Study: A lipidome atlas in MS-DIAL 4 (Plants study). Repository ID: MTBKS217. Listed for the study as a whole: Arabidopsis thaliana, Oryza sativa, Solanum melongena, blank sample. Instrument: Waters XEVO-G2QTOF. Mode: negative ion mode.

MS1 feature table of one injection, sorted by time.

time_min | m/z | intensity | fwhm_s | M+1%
5.85 | 673.481 | 2.9e2 | 3 | -
5.85 | 101.938 | 2.6e2 | 5 | -
5.85 | 859.621 | 6.3e2 | 4 | 82
5.85 | 123.056 | 4.3e2 | 6 | -
5.86 | 144.880 | 6.1e2 | 7 | -
5.86 | 886.649 | 5.1e2 | 6 | -
5.86 | 245.945 | 2.8e2 | 3 | -
5.87 | 1118.764 | 2.7e2 | 6 | -
5.88 | 564.531 | 3.8e2 | 3 | -
5.88 | 938.524 | 3.6e2 | 4 | -
5.88 | 150.064 | 3.3e2 | 5 | -
5.90 | 1147.736 | 4.9e2 | 3 | 109
5.90 | 672.457 | 3.1e2 | 5 | -
5.90 | 1117.761 | 3.1e2 | 5 | -
5.91 | 1082.750 | 6.4e2 | 6 | -
5.91 | 137.010 | 5.0e2 | 3 | -
5.91 | 800.564 | 3.8e2 | 6 | -
5.91 | 144.883 | 3.7e2 | 15 | -
5.91 | 1119.767 | 2.7e2 | 3 | -
5.92 | 813.607 | 7.1e2 | 5 | -
5.92 | 1132.704 | 6.7e2 | 4 | -
5.92 | 796.616 | 4.9e2 | 3 | -
5.92 | 832.637 | 4.6e2 | 5 | -
5.92 | 814.624 | 2.6e2 | 4 | -
5.92 | 682.635 | 7.1e2 | 4 | 52
5.92 | 831.644 | 6.8e2 | 5 | -
5.92 | 715.623 | 4.7e2 | 4 | 51
5.92 | 689.610 | 2.5e2 | 3 | -
5.93 | 639.549 | 6.8e2 | 3 | 47
5.93 | 849.621 | 4.1e2 | 3 | -
5.94 | 767.657 | 6.0e2 | 4 | 41
5.94 | 673.467 | 3.6e2 | 5 | -
5.94 | 831.628 | 6.2e2 | 9 | 55
5.94 | 699.628 | 5.5e2 | 2 | -
5.94 | 797.627 | 2.5e2 | 5 | -
5.94 | 909.614 | 2.5e2 | 2 | -
5.95 | 697.481 | 5.6e2 | 8 | -
5.95 | 938.533 | 5.1e2 | 5 | -
5.95 | 688.602 | 4.9e2 | 5 | -
5.95 | 813.619 | 4.3e2 | 2 | -
5.95 | 850.620 | 3.8e2 | 3 | -
5.95 | 134.035 | 3.3e2 | 4 | -
5.95 | 1096.733 | 2.9e2 | 4 | -
5.96 | 848.626 | 6.2e2 | 3 | -
5.96 | 781.613 | 5.7e2 | 3 | -
5.96 | 869.615 | 3.6e2 | 3 | -
5.96 | 768.656 | 3.4e2 | 1 | -
5.96 | 868.610 | 3.6e2 | 4 | -
5.96 | 811.616 | 2.7e2 | 4 | -
5.96 | 673.476 | 2.6e2 | 2 | -
5.96 | 700.614 | 5.0e2 | 4 | -
5.96 | 796.627 | 3.1e2 | 1 | -
5.97 | 890.664 | 5.2e2 | 2 | -
5.97 | 711.632 | 3.7e2 | 2 | -
5.97 | 137.008 | 3.2e2 | 2 | -
5.97 | 219.845 | 2.6e2 | 2 | -
5.97 | 889.675 | 4.2e2 | 6 | -
5.97 | 112.985 | 2.7e2 | 5 | -
5.97 | 160.981 | 2.7e2 | 3 | -
5.98 | 916.689 | 4.5e2 | 5 | -
5.98 | 197.808 | 4.2e2 | 7 | -
5.98 | 694.450 | 3.5e2 | 2 | -
5.98 | 691.429 | 3.1e2 | 2 | -
5.98 | 700.601 | 2.9e2 | 4 | -
5.98 | 938.721 | 2.5e2 | 2 | -
5.98 | 825.619 | 5.0e2 | 2 | -
5.98 | 844.614 | 4.6e2 | 1 | -
5.98 | 727.622 | 4.1e2 | 3 | -
5.98 | 106.041 | 3.6e2 | 8 | -
5.98 | 670.460 | 3.5e2 | 1 | -
5.98 | 144.879 | 3.4e2 | 3 | -
5.98 | 144.926 | 3.2e2 | 6 | -
5.98 | 950.663 | 3.0e2 | 5 | 77
5.99 | 886.653 | 5.4e2 | 1 | -
5.99 | 1125.705 | 4.8e2 | 4 | -
5.99 | 926.681 | 4.1e2 | 5 | -
5.99 | 245.949 | 3.5e2 | 2 | -
5.99 | 939.548 | 3.1e2 | 5 | -
5.99 | 124.050 | 5.8e2 | 4 | -
5.99 | 780.617 | 5.7e2 | 3 | 63
5.99 | 1012.673 | 5.2e2 | 3 | -
5.99 | 901.656 | 4.2e2 | 4 | -
5.99 | 231.930 | 3.6e2 | 5 | -
5.99 | 150.065 | 3.4e2 | 3 | -
5.99 | 780.606 | 6.1e2 | 4 | 59
5.99 | 691.439 | 2.9e2 | 7 | -
6.00 | 1055.742 | 7.2e2 | 4 | 76
6.01 | 697.469 | 6.1e2 | 4 | -
6.01 | 195.811 | 5.0e2 | 2 | -
6.01 | 978.759 | 3.8e2 | 3 | -
6.02 | 989.731 | 5.7e2 | 5 | -
6.02 | 1030.755 | 3.6e2 | 3 | -
6.02 | 997.646 | 3.0e2 | 3 | -
6.03 | 601.487 | 5.5e2 | 4 | -
6.03 | 902.690 | 2.5e2 | 6 | -
6.04 | 120.057 | 2.5e2 | 6 | -
6.04 | 990.746 | 5.1e2 | 5 | 34
6.04 | 1090.726 | 4.4e2 | 5 | -
6.04 | 231.934 | 3.8e2 | 15 | -
6.04 | 838.630 | 5.2e2 | 5 | -
6.04 | 894.624 | 4.5e2 | 5 | 46
6.04 | 101.934 | 4.3e2 | 7 | -
6.04 | 142.885 | 3.3e2 | 5 | -
6.04 | 925.605 | 3.3e2 | 3 | -
6.04 | 110.041 | 3.1e2 | 4 | -
6.05 | 876.661 | 3.5e2 | 3 | -
6.05 | 148.051 | 3.5e2 | 9 | -
6.06 | 598.555 | 6.4e2 | 5 | 40
6.06 | 1053.772 | 4.3e2 | 7 | 63
6.06 | 144.923 | 4.0e2 | 4 | -
6.06 | 136.051 | 3.9e2 | 11 | -
6.06 | 521.500 | 3.8e2 | 5 | -
6.06 | 887.672 | 2.6e2 | 5 | -
6.06 | 927.571 | 2.4e2 | 3 | -
6.07 | 978.742 | 3.9e2 | 5 | -
6.07 | 1042.762 | 2.4e2 | 6 | -
6.08 | 1087.756 | 3.5e2 | 4 | 109
6.08 | 983.734 | 3.1e2 | 5 | 52
6.09 | 849.626 | 5.4e2 | 5 | -
6.09 | 977.721 | 5.2e2 | 5 | -
6.09 | 888.671 | 3.1e2 | 4 | -
6.10 | 938.535 | 3.4e2 | 6 | -
6.10 | 320.717 | 2.7e2 | 6 | -
6.10 | 162.892 | 2.5e2 | 5 | -
6.12 | 322.717 | 3.0e2 | 4 | -
6.13 | 765.620 | 6.8e2 | 11 | -
6.13 | 872.574 | 4.9e2 | 5 | -
6.13 | 747.612 | 4.7e2 | 3 | 39
6.13 | 811.638 | 4.5e2 | 4 | 77
6.13 | 438.439 | 2.9e2 | 2 | -
6.13 | 1043.737 | 2.5e2 | 7 | -
6.14 | 245.945 | 2.4e2 | 8 | -
6.16 | 694.460 | 3.4e2 | 4 | -
6.16 | 873.684 | 2.5e2 | 3 | -
6.17 | 742.659 | 6.9e2 | 5 | -
6.17 | 750.672 | 5.9e2 | 6 | -
6.17 | 751.672 | 5.7e2 | 5 | -
6.17 | 672.469 | 4.9e2 | 5 | 40
6.17 | 127.050 | 3.4e2 | 3 | -
6.17 | 755.661 | 2.9e2 | 8 | -
6.17 | 1099.741 | 2.4e2 | 5 | -
6.17 | 811.622 | 5.0e2 | 3 | -
6.17 | 752.655 | 4.4e2 | 3 | -
6.17 | 106.042 | 4.1e2 | 4 | -
6.17 | 197.811 | 3.9e2 | 10 | -
6.18 | 1072.733 | 6.0e2 | 6 | 51
6.18 | 756.659 | 3.1e2 | 5 | -
6.19 | 856.636 | 6.1e2 | 5 | -
6.19 | 937.551 | 4.7e2 | 9 | -
6.19 | 195.809 | 3.4e2 | 7 | -
6.19 | 726.657 | 3.1e2 | 5 | -
6.19 | 1032.748 | 3.0e2 | 3 | -
6.20 | 871.671 | 6.0e2 | 3 | -
6.20 | 1040.727 | 5.2e2 | 5 | 59
6.20 | 781.603 | 3.6e2 | 3 | -
6.20 | 732.635 | 3.1e2 | 6 | -
6.23 | 1103.693 | 5.8e2 | 6 | -
6.23 | 847.660 | 2.9e2 | 6 | -
6.23 | 973.640 | 2.8e2 | 4 | -
6.23 | 150.066 | 2.6e2 | 7 | -
6.23 | 897.693 | 2.4e2 | 6 | -
6.25 | 1066.743 | 5.7e2 | 6 | 85
6.27 | 1127.730 | 4.6e2 | 5 | -
6.28 | 231.932 | 5.6e2 | 2 | -
6.28 | 187.939 | 5.4e2 | 8 | -
6.28 | 928.712 | 2.5e2 | 7 | -
6.29 | 871.631 | 4.5e2 | 4 | -
6.29 | 1065.736 | 4.0e2 | 5 | -
6.29 | 137.030 | 3.9e2 | 2 | -
6.29 | 1098.753 | 3.5e2 | 9 | -
6.29 | 1093.745 | 2.9e2 | 2 | -
6.29 | 898.685 | 2.6e2 | 6 | -
6.30 | 159.978 | 6.8e2 | 2 | -
6.30 | 1092.767 | 5.7e2 | 5 | -
6.30 | 1128.727 | 3.3e2 | 8 | -
6.30 | 124.050 | 4.5e2 | 9 | -
6.30 | 1190.743 | 3.0e2 | 2 | -
6.31 | 144.881 | 4.8e2 | 4 | -
6.31 | 938.624 | 2.5e2 | 2 | -
6.31 | 1092.745 | 5.6e2 | 2 | -
6.31 | 694.457 | 4.6e2 | 3 | -
6.31 | 148.052 | 3.6e2 | 23 | -
6.31 | 758.476 | 2.9e2 | 2 | -
6.31 | 734.474 | 2.6e2 | 2 | -
6.32 | 672.464 | 6.5e2 | 4 | -
6.32 | 937.535 | 4.8e2 | 3 | 68
6.32 | 219.845 | 4.0e2 | 3 | -
6.32 | 939.549 | 2.9e2 | 5 | 78
6.32 | 144.923 | 4.4e2 | 7 | -
6.32 | 929.703 | 3.7e2 | 2 | -
6.32 | 875.660 | 3.0e2 | 7 | -
6.32 | 699.499 | 2.9e2 | 4 | -
6.32 | 912.694 | 2.7e2 | 2 | -
6.32 | 691.444 | 2.6e2 | 1 | -
6.33 | 107.024 | 3.1e2 | 7 | -
6.33 | 106.038 | 2.8e2 | 5 | -
6.33 | 1056.791 | 5.1e2 | 4 | -
6.33 | 878.664 | 2.7e2 | 6 | -
6.34 | 124.053 | 4.8e2 | 4 | -
6.34 | 1441.925 | 3.5e2 | 4 | 129
